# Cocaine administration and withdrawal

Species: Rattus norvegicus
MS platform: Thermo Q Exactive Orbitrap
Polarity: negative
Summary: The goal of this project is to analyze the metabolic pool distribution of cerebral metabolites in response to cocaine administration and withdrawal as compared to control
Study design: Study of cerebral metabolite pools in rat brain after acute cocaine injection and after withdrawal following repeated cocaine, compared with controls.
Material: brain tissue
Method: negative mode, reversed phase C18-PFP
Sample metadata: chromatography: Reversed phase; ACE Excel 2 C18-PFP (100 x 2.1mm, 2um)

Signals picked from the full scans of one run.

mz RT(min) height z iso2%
590.6 6.27 1.0e4 - -
189.0 6.27 8.5e3 - -
454.7 6.27 8.4e3 - -
389.8 6.27 7.7e3 - -
416.9 6.27 7.6e3 - -
334.8 6.28 2.6e4 - -
228.8 6.28 1.8e4 - -
101.0 6.28 1.5e4 - -
506.9 6.28 1.5e4 1 -
378.7 6.28 1.1e4 - -
439.8 6.28 9.3e3 - -
436.9 6.28 8.7e3 - -
250.8 6.29 2.2e4 - -
264.8 6.29 8.1e3 - -
367.8 6.31 6.2e3 - -
206.8 6.31 5.7e3 - -
334.2 6.32 1.1e4 - -
350.8 6.33 6.0e3 - -
279.2 7.23 7.4e3 1 -
279.1 7.38 5.9e3 - -
